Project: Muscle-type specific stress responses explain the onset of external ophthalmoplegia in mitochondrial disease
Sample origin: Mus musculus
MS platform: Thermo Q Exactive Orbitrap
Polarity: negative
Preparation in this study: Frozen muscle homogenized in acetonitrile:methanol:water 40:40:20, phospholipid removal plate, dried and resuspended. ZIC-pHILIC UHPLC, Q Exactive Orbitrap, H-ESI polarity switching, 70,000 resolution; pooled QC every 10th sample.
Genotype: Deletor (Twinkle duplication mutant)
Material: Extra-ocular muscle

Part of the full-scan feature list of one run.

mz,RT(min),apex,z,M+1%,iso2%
152.927,19.77,2.8e5,-,-,-
112.052,19.79,1.1e6,-,-,-
227.202,19.83,2.2e5,-,-,-
74.025,19.85,3.6e5,-,-,-
134.961,19.87,3.8e5,-,-,-
86.025,19.87,3.7e5,-,-,-
102.056,19.89,2.9e5,-,-,-
120.972,19.91,3.1e5,-,-,-
116.960,19.91,3.1e5,-,-,-
101.025,19.92,2.7e5,-,-,-
129.092,19.92,2.6e5,-,-,-
98.967,19.96,1.6e5,-,-,-
256.236,20.04,2.8e5,-,-,-
116.072,20.08,2.2e5,-,-,-
136.950,20.12,1.9e5,-,-,-
60.988,20.14,1.9e6,-,-,-
59.985,20.16,2.3e5,-,-,-
91.649,20.16,1.7e5,-,-,-
61.999,20.18,3.8e5,-,-,-
90.972,20.24,1.2e6,-,-,-
117.020,20.24,1.9e5,-,-,-
74.994,20.26,6.5e5,-,-,-
213.078,20.26,3.3e5,-,-,-
116.072,20.28,2.5e5,-,-,-
116.960,20.32,2.4e5,-,-,-
237.124,20.34,4.1e5,-,-,-
86.025,20.34,2.5e5,-,-,-
179.056,20.34,2.3e5,-,-,-
120.972,20.40,3.5e5,-,-,-
61.006,20.42,3.3e6,-,-,-
148.962,20.44,1.9e5,-,-,-
102.056,20.48,2.9e5,-,-,-
87.045,20.48,2.5e5,-,-,-
91.649,20.48,1.9e5,-,-,-
116.960,20.50,1.9e5,-,-,-
94.993,20.56,7.7e5,-,-,-
98.967,20.58,2.0e5,-,-,-
152.927,20.60,2.3e5,-,-,-
117.020,20.64,1.9e5,-,-,-
213.078,20.66,2.8e5,-,-,-
60.988,20.68,2.2e6,-,-,-
227.202,20.68,2.4e5,-,-,-
103.015,20.76,2.0e5,-,-,-
74.994,20.78,5.8e5,-,-,-
59.985,20.80,3.0e5,-,-,-
101.025,20.80,2.6e5,-,-,-
179.056,20.86,2.3e5,-,-,-
60.998,20.90,1.9e6,-,-,-
116.072,20.92,3.0e5,-,-,-
61.006,20.94,2.6e6,-,-,-
117.020,20.94,2.6e5,-,-,-
62.013,20.98,2.2e5,-,-,-
100.986,21.00,2.7e5,-,-,-
102.057,21.02,2.8e5,-,-,-
87.045,21.04,2.2e5,-,-,-
75.009,21.10,3.6e5,-,-,-
100.986,21.12,3.4e5,-,-,-
115.040,21.18,4.4e5,-,-,-
116.072,21.24,2.1e5,-,-,-
85.030,21.28,3.2e5,-,-,-
213.078,21.30,3.1e5,-,-,-
74.025,21.30,2.1e5,-,-,-
75.009,21.36,2.9e5,-,-,-
227.202,21.38,3.8e5,-,-,-
129.092,21.39,2.9e5,-,-,-
61.044,21.45,6.6e5,-,-,-
239.060,21.49,3.4e5,-,-,-
112.052,21.51,1.5e6,-,-,-
60.955,21.51,3.4e5,-,-,-
205.160,21.51,3.3e5,-,-,-
61.018,21.53,3.9e5,-,-,-
91.022,21.55,3.0e6,-,-,-
60.988,21.55,2.7e6,-,-,-
117.020,21.55,3.3e5,-,-,-
116.072,21.57,3.1e5,-,-,-
61.988,21.63,2.3e6,-,-,-
171.139,21.67,3.4e5,-,-,-
102.056,21.67,3.0e5,-,-,-
60.930,21.73,5.4e5,-,-,-
101.061,21.75,5.5e5,-,-,-
60.955,21.75,3.4e5,-,-,-
60.981,21.79,3.7e6,-,-,-
60.980,21.79,3.6e6,-,-,-
80.965,21.79,5.6e5,-,-,-
90.028,21.79,3.4e5,-,-,-
91.649,21.79,2.5e5,-,-,-
75.009,21.81,3.5e5,-,-,-
191.020,21.89,5.0e5,-,-,-
98.950,21.91,9.4e5,-,-,-
156.012,21.99,6.5e5,-,-,-
86.025,21.99,3.3e5,-,-,-
94.993,22.01,3.2e5,-,-,-
100.946,22.05,4.6e5,-,-,-
165.041,22.11,3.1e5,-,-,-
72.009,22.11,2.4e5,-,-,-
60.988,22.15,2.3e6,-,-,-
60.989,22.15,1.3e6,-,-,-
135.945,22.17,5.1e5,-,-,-
129.092,22.19,2.6e5,-,-,-
60.021,22.31,4.2e5,-,-,-
112.052,22.39,1.7e6,-,-,-
117.020,22.43,2.5e5,-,-,-
227.202,22.49,3.2e5,-,-,-
86.025,22.49,3.0e5,-,-,-
60.010,22.51,4.3e5,-,-,-
94.993,22.51,2.2e5,-,-,-
115.040,22.55,3.5e5,-,-,-
59.014,22.57,2.4e6,-,-,-
60.980,22.69,4.1e6,-,-,-
59.997,22.71,3.8e5,-,-,-
102.056,22.73,2.5e5,-,-,-
60.998,22.77,1.5e6,-,-,-
61.005,22.79,5.1e6,-,-,-
112.052,22.81,1.4e6,-,-,-
154.087,22.81,2.1e5,-,-,-
269.248,22.87,3.4e5,-,-,-
60.988,22.93,1.8e6,-,-,-
121.041,22.95,4.2e5,-,-,-
87.045,22.97,3.2e5,-,-,-
169.098,22.99,2.2e5,-,-,-
60.981,23.01,5.9e6,-,-,-
60.988,23.01,2.0e6,-,-,-
199.170,23.03,3.2e5,-,-,-
171.139,23.03,3.1e5,-,-,-
89.025,23.05,5.7e6,-,-,-
60.022,23.09,3.9e5,-,-,-
59.014,23.18,2.3e6,-,-,-
129.092,23.18,2.7e5,-,-,-
61.005,23.20,4.8e6,-,-,-
60.981,23.24,2.0e6,-,-,-
283.257,23.24,2.6e5,-,-,-
75.009,23.30,3.1e5,-,-,-
199.170,23.36,2.6e5,-,-,-
59.997,23.46,3.6e5,-,-,-
121.041,23.48,3.0e5,-,-,-
59.014,23.52,2.3e6,-,-,-
91.649,23.52,2.0e5,-,-,-
116.072,23.54,3.1e5,-,-,-
72.009,23.56,2.3e5,-,-,-
75.009,23.66,2.6e5,-,-,-
60.981,23.90,5.9e6,-,-,-
